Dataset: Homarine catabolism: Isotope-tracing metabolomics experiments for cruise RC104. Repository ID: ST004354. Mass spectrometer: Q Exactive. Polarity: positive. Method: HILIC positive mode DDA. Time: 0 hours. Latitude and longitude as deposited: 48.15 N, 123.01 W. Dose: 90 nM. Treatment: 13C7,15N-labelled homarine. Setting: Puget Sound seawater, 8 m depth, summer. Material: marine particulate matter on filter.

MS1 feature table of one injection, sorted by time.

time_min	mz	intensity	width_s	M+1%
7.47	114.0551	7.8e3	41	-
7.47	123.0488	7.8e3	15	-
7.49	244.1113	2.2e4	22	-
7.49	236.1242	1.3e4	22	-
7.49	195.1220	8.7e3	7	-
7.49	213.1013	8.1e3	14	-
7.51	184.1808	1.1e4	56	-
7.51	158.0963	9.7e3	18	-
7.51	245.0953	8.1e3	76	-
7.54	84.0579	3.7e4	11	-
7.54	273.2534	1.4e4	142	-
7.54	60.0577	1.3e4	14	-
7.54	95.0494	9.9e3	8	-
7.54	196.0803	8.0e3	21	-
7.54	68.0502	7.5e3	44	-
7.56	115.5573	1.0e4	14	-
7.58	161.0920	3.0e4	38	-
7.58	536.1652	1.4e4	12	-
7.58	226.9364	1.2e4	47	-
7.58	213.0929	8.1e3	66	-
7.58	182.0845	7.8e3	14	-
7.58	118.2053	7.7e3	11	-
7.58	115.0504	7.5e3	11	-
7.58	153.1386	6.6e3	10	-
7.60	163.0327	3.1e4	54	-
7.60	192.1229	2.7e4	28	-
7.60	162.9843	1.4e4	29	-
7.60	206.1385	9.8e3	14	-
7.60	213.1233	9.1e3	15	-
7.60	117.9952	6.9e3	8	-
7.62	137.0267	3.4e4	11	-
7.62	165.0638	1.3e4	22	-
7.62	153.0505	1.1e4	9	-
7.62	187.9448	7.7e3	15	-
7.62	188.9415	7.3e3	32	-
7.65	158.1651	1.7e4	67	-
7.65	216.0963	9.4e3	9	-
7.65	289.1756	9.0e3	16	-
7.65	291.0682	8.0e3	38	-
7.65	342.1909	7.3e3	11	-
7.67	257.1493	3.0e4	118	-
7.67	137.9838	2.0e4	59	-
7.67	162.0760	1.6e4	22	-
7.67	244.1177	1.2e4	12	-
7.67	148.0392	1.1e4	15	-
7.67	88.1126	1.1e4	25	-
7.67	141.0310	1.0e4	7	-
7.67	144.0655	9.8e3	43	-
7.67	340.0285	9.2e3	26	-
7.69	141.1385	1.5e4	50	-
7.72	184.1331	1.2e4	15	-
7.72	181.1627	7.0e3	5	-
7.74	130.0499	3.0e4	16	-
7.74	329.2796	1.7e4	130	-
7.74	193.1546	1.7e4	22	-
7.74	102.0552	1.5e4	12	-
7.74	185.0770	1.4e4	53	-
7.74	182.0315	1.4e4	8	-
7.74	215.0889	1.2e4	21	-
7.76	231.0283	3.5e4	21	-
7.76	182.1175	2.2e4	12	-
7.76	356.1912	1.9e4	15	-
7.78	229.9943	3.0e4	12	-
7.78	314.2799	2.4e4	29	-
7.81	186.9440	4.3e4	99	-
7.81	73.0768	1.6e4	41	-
7.81	95.0484	1.4e4	37	-
7.83	191.1107	2.7e4	63	-
7.83	187.1440	1.6e4	26	-
7.83	195.0879	1.6e4	45	-
7.83	110.0717	1.4e4	14	-
7.84	118.1031	4.0e4	27	-
7.84	121.0939	3.4e4	19	-
7.84	118.1810	2.6e4	9	-
7.84	165.0638	2.3e4	25	-
7.84	102.0551	1.7e4	7	-
7.86	215.0885	2.1e4	15	-
7.88	98.0717	1.4e4	21	-
7.90	67.0423	2.6e4	21	-
7.90	373.2330	2.6e4	20	-
7.90	143.1542	2.5e4	105	-
7.90	116.0709	2.4e4	14	-
7.90	111.0555	2.1e4	23	-
7.90	206.0250	1.5e4	32	-
7.90	113.0709	1.2e4	9	-
7.92	140.0682	4.2e4	20	-
7.92	318.1119	3.9e4	113	-
7.92	118.0287	3.6e4	15	-
7.92	118.1437	3.3e4	16	-
7.92	112.0620	2.9e4	16	-
7.92	215.0892	2.3e4	15	-
7.92	117.9679	2.3e4	19	-
7.92	118.0052	2.2e4	12	-
7.92	213.0945	1.9e4	19	-
7.95	177.1426	4.0e4	14	-
7.95	257.1527	3.4e4	94	-
7.95	60.0581	2.4e4	23	-
7.95	95.0494	2.0e4	14	-
7.95	211.1076	1.8e4	40	-
7.95	329.2797	1.6e4	19	-
7.97	62.9824	3.4e4	11	-
7.97	340.2673	3.3e4	41	-
7.97	133.0720	2.6e4	8	-
7.97	155.0539	2.6e4	12	-
7.97	118.1770	2.3e4	9	-
7.99	151.0352	2.4e4	48	-
7.99	118.0243	2.3e4	21	-
7.99	244.1178	2.1e4	9	-
7.99	304.2479	1.1e4	19	-
8.01	191.1389	3.4e4	25	-
8.01	98.0968	2.1e4	62	-
8.01	492.3234	2.0e4	11	-
8.01	256.1653	1.7e4	46	-
8.01	112.0871	1.5e4	51	-
8.01	74.0607	1.3e4	112	-
8.01	212.0740	9.7e3	7	-
8.03	391.2838	4.1e4	23	-
8.03	124.0040	2.7e4	11	-
8.03	166.1074	2.2e4	11	-
8.03	234.1851	1.8e4	93	-
8.06	256.1290	3.9e4	22	-
8.06	186.0384	1.3e4	16	-
8.08	274.0568	2.8e4	41	-
8.08	141.1134	2.1e4	11	-
8.08	291.0695	2.1e4	22	-
8.08	117.9954	1.9e4	11	-
8.08	279.1589	1.6e4	23	-
8.08	228.2070	1.6e4	14	-
8.08	203.1390	1.5e4	11	-
8.08	226.1800	1.5e4	11	-
8.08	161.9987	1.3e4	28	-
8.08	208.1696	1.2e4	19	-
8.08	65.0267	9.9e3	22	-
8.10	119.0602	2.2e4	19	-
8.10	239.9847	1.3e4	32	-
8.10	202.9179	1.3e4	28	-
8.10	290.2687	1.2e4	58	-
8.10	63.0641	1.2e4	16	-
8.10	94.0530	1.1e4	58	-
8.10	197.1284	1.0e4	21	-
8.10	288.2894	7.2e3	16	-
8.13	334.0893	1.0e4	18	-
8.13	142.1227	9.2e3	38	-
8.13	196.0803	8.4e3	8	-
8.13	269.9739	8.2e3	22	-
8.13	226.0211	7.9e3	7	-
8.15	317.1341	4.2e4	49	-
8.15	96.0448	2.8e4	29	-
8.15	314.1457	2.5e4	18	-
8.15	207.0590	1.8e4	90	-
8.17	258.1447	2.0e4	16	-
8.17	193.0205	1.5e4	19	-
8.17	178.0723	1.3e4	16	-
8.17	157.1698	1.3e4	12	-
8.17	145.9854	1.1e4	55	-
8.17	108.0685	8.7e3	14	-
8.20	166.0498	1.9e4	66	-
8.20	89.0602	1.1e4	17	-
8.20	191.1025	9.8e3	32	-
8.20	436.3418	9.3e3	53	-
8.20	266.0834	7.6e3	9	-
8.20	173.0920	7.2e3	17	-
8.22	156.9906	3.1e4	95	-
8.22	209.0519	2.8e4	29	-
8.22	168.0254	1.6e4	17	-
8.22	243.2066	1.2e4	79	-
8.22	137.9802	1.1e4	37	-
8.22	184.1332	1.1e4	22	-
8.22	396.3944	1.1e4	76	-
8.22	195.1219	9.9e3	26	-
8.22	242.2224	9.1e3	14	-
8.22	117.1025	8.7e3	24	-
8.22	112.0760	8.3e3	12	-
8.24	219.9892	2.0e4	29	-
8.24	226.9363	1.1e4	22	-
8.24	145.0971	1.0e4	104	-
8.24	317.0778	9.1e3	23	-
8.24	113.0713	8.7e3	8	-
8.24	284.9877	8.6e3	29	-
8.24	109.0763	8.5e3	19	-
8.24	313.1431	8.3e3	9	-
8.24	311.9660	7.8e3	12	-
8.26	165.0639	2.3e4	15	-
8.26	356.1912	9.2e3	24	-
8.26	93.0219	9.0e3	26	-
8.26	101.0794	8.5e3	45	-
8.26	172.1807	8.4e3	15	-
8.28	275.0908	3.6e4	44	-
8.28	73.0848	1.1e4	29	-
8.28	95.0860	1.0e4	29	-
8.31	237.9872	2.4e4	26	-
8.31	221.0232	2.3e4	48	-
8.31	195.9743	2.0e4	24	-
8.31	223.9865	1.4e4	25	-
8.31	212.1392	1.1e4	28	-
8.31	203.9555	1.1e4	19	-
8.31	199.0059	9.4e3	28	-
8.31	371.3264	8.9e3	29	-
8.31	215.1390	8.8e3	12	-
8.31	158.0964	8.5e3	17	-
8.31	189.0869	8.0e3	9	-
8.31	221.9866	6.8e3	9	-
8.33	188.0705	3.4e4	21	-
8.33	137.9838	2.9e4	29	-
8.33	95.0493	1.9e4	33	-
8.33	138.4752	1.5e4	13	-
8.33	226.1036	1.1e4	32	-
8.33	107.0607	1.1e4	82	-
8.33	162.9290	1.0e4	29	-
8.33	172.1524	9.7e3	15	-
8.33	102.5359	8.3e3	19	-
8.33	201.0388	7.0e3	11	-
8.35	159.0916	2.3e4	26	-
8.35	267.9762	1.7e4	25	-
8.35	384.4026	1.5e4	49	-
8.35	133.0635	1.5e4	72	-
8.35	138.0842	1.4e4	15	-
8.35	89.0714	1.3e4	106	-
8.35	148.0392	1.2e4	41	-
8.35	143.0665	9.1e3	19	-
8.35	208.0930	8.8e3	16	-
8.35	200.0422	8.7e3	15	-
8.35	95.0689	7.3e3	24	-
8.35	237.0009	7.2e3	10	-
8.38	163.0327	3.8e4	37	-
8.38	303.9586	9.3e3	18	-
8.38	392.2872	9.2e3	25	-
8.38	247.1650	8.7e3	18	-
8.38	159.0303	7.7e3	21	-
8.38	259.1690	7.5e3	22	-
8.38	136.9709	6.9e3	18	-
8.40	89.1078	3.8e4	161	-
8.40	208.1001	2.3e4	17	-
8.40	158.1651	2.0e4	48	-
8.40	348.1418	2.0e4	21	-
8.40	60.0581	1.9e4	10	-
8.40	182.1539	1.2e4	23	-
8.40	179.9967	1.1e4	26	-
8.40	216.0951	9.6e3	24	-
8.40	418.2907	7.5e3	24	-
8.40	289.9581	7.5e3	19	-
8.43	165.0637	1.9e4	7	-
8.43	185.0771	1.9e4	32	-
8.43	204.1053	1.5e4	20	-
8.43	93.0577	1.4e4	22	-
8.43	270.1479	1.3e4	19	-
8.43	110.0603	1.1e4	31	-
8.43	174.1237	1.1e4	25	-
8.43	223.0208	1.0e4	22	-
8.43	206.1209	9.2e3	8	-
8.43	212.0739	8.2e3	38	-
8.45	182.0314	3.7e4	33	-
8.45	137.6362	2.5e4	17	30
8.45	138.0250	1.7e4	14	-
8.45	133.0760	1.6e4	18	-
8.45	196.1080	1.6e4	13	-
8.45	215.0883	1.3e4	13	-
8.45	140.0043	1.0e4	16	-
8.45	224.1644	1.0e4	64	-
8.45	238.9879	9.5e3	22	-
8.45	265.0494	8.1e3	16	-
8.45	245.1495	8.0e3	17	-
8.45	106.0752	7.4e3	10	-
8.45	173.1284	7.2e3	11	-
8.47	269.0103	1.9e4	81	-
8.47	240.0220	1.2e4	10	-
8.47	292.7225	9.2e3	21	-
8.47	201.0249	8.9e3	18	-
8.47	437.9965	8.4e3	18	-
8.47	195.1227	7.7e3	23	-
8.47	138.0273	7.4e3	17	-
8.49	84.0579	3.1e4	29	-
8.49	175.1229	1.8e4	97	-
8.49	184.1808	1.2e4	98	-
8.49	196.0803	1.1e4	16	-
8.49	288.2897	7.7e3	10	-
8.49	113.0712	6.8e3	8	-
8.52	139.0519	3.5e4	9	-
8.52	165.1467	1.4e4	48	-
8.52	220.1695	7.8e3	22	-
8.54	180.1243	3.2e4	23	-
8.54	143.0107	1.8e4	97	-
8.54	104.0372	1.3e4	72	-
8.54	65.0267	1.1e4	27	-
8.54	241.0187	9.8e3	29	-
8.57	165.0638	3.3e4	13	-
8.57	126.8953	2.8e4	59	-
8.57	160.1080	2.3e4	29	-
8.57	226.9461	1.9e4	55	-
8.57	224.9483	1.8e4	53	-
8.57	95.0495	1.3e4	9	-
8.57	88.0398	1.1e4	23	-
8.57	186.1124	1.1e4	33	-
8.57	332.1853	7.4e3	14	-
8.57	211.1693	6.9e3	14	-
8.59	246.9925	1.8e4	53	-
8.59	274.2738	1.6e4	82	-
8.59	140.9971	1.3e4	92	-
8.59	201.1345	1.1e4	6	-
8.59	222.1123	1.0e4	108	-
8.59	266.0746	9.3e3	10	-
8.59	183.9219	8.9e3	15	-
8.59	147.9731	8.6e3	26	-
8.59	163.0753	7.9e3	22	-
8.59	121.0398	7.8e3	10	-
8.59	181.0477	7.3e3	42	-
8.59	133.1052	7.1e3	8	-
8.61	161.0960	2.7e4	23	-
8.61	157.0284	2.3e4	46	-
8.61	472.3572	1.9e4	19	-
8.61	179.1043	1.3e4	15	-
8.61	63.0641	1.1e4	11	-
8.61	142.9910	9.8e3	16	-
8.61	127.0867	9.5e3	83	-
8.61	222.0971	8.5e3	35	-
8.61	213.0942	8.3e3	9	-
8.61	180.1181	7.7e3	14	-
8.64	124.8974	3.3e4	46	-
8.64	176.1047	2.8e4	22	-
8.64	142.6398	2.6e4	16	-
8.64	143.5251	2.3e4	19	-
8.64	177.0545	1.7e4	17	-
8.64	215.0886	1.6e4	20	-
8.64	182.0775	1.4e4	28	-
8.64	309.8719	1.1e4	11	-
8.64	445.7364	8.0e3	20	-
8.66	95.5459	2.0e4	13	-
8.66	66.0345	1.9e4	145	-
8.66	204.0866	1.5e4	42	-
8.66	245.0957	1.4e4	21	-
8.66	186.0760	1.1e4	21	-
8.66	147.0845	9.2e3	15	-
8.66	157.1699	7.9e3	14	-
8.66	109.0763	7.6e3	9	-
8.66	236.0736	6.7e3	18	-
8.66	104.1073	6.7e3	9	-
8.68	184.9559	3.9e4	49	-
8.68	171.0490	3.8e4	54	-
8.68	339.8324	1.5e4	19	-
8.68	226.9857	1.4e4	17	-
8.68	300.8036	1.1e4	17	-
8.68	68.0502	1.1e4	55	-
8.68	82.0657	1.0e4	42	-
8.68	467.7259	9.7e3	17	-
8.68	270.1480	8.6e3	66	-
8.68	242.1577	7.8e3	17	-
8.68	137.1073	7.7e3	49	-
8.71	285.9042	3.3e4	40	-
8.71	185.0920	2.7e4	15	-
8.71	395.7584	1.9e4	17	-
8.71	399.7543	1.8e4	16	-
8.71	125.0710	1.7e4	18	-
8.71	163.0979	1.7e4	27	-
8.71	95.0496	1.7e4	25	-
8.71	102.0553	1.6e4	19	-
8.71	114.9867	1.5e4	11	-
8.71	286.8637	1.3e4	49	-
8.71	135.1016	1.3e4	56	-
8.71	425.7877	1.2e4	16	-
8.71	84.0813	1.1e4	46	-
8.71	438.7827	1.0e4	12	-
8.71	190.0498	9.7e3	36	-
8.71	131.1179	8.7e3	72	-
8.71	87.0558	8.1e3	13	-
8.71	356.1911	8.0e3	8	-
8.73	241.9598	3.2e4	46	-
8.73	397.7564	2.5e4	20	-
8.73	60.0581	2.0e4	39	-
8.73	134.0965	1.4e4	41	-
8.73	116.9847	1.2e4	24	-
8.73	200.1281	9.8e3	43	-
8.73	129.0740	8.3e3	11	-
8.73	186.1852	8.2e3	47	-
8.74	161.1073	2.4e4	149	-
8.74	341.8304	1.5e4	14	-
8.74	299.8839	1.4e4	20	-
8.74	172.1331	1.3e4	22	-
8.74	159.0652	1.2e4	14	-
8.74	443.7384	1.1e4	29	-
8.74	197.1284	1.0e4	39	-
8.74	441.7406	9.2e3	9	-
8.74	117.1137	8.2e3	36	-
8.74	109.1015	7.8e3	10	-
8.74	185.9567	6.7e3	16	-
8.77	206.1387	2.6e4	17	-
8.77	163.1094	1.4e4	13	-
8.77	115.0588	1.3e4	26	-
8.77	154.0861	1.0e4	17	-
8.77	153.0506	8.8e3	18	-
8.79	281.9083	2.4e4	42	-
8.79	248.9904	1.9e4	33	-
8.79	73.0848	1.2e4	71	-
8.79	198.1124	1.2e4	23	-
8.79	244.1905	7.0e3	8	-
8.81	144.1382	1.4e4	80	-
8.81	202.9313	1.3e4	28	-
8.81	110.0352	1.3e4	19	-
8.81	186.0423	1.2e4	38	-
8.81	242.8798	1.2e4	39	-
8.81	436.2689	9.0e3	43	-
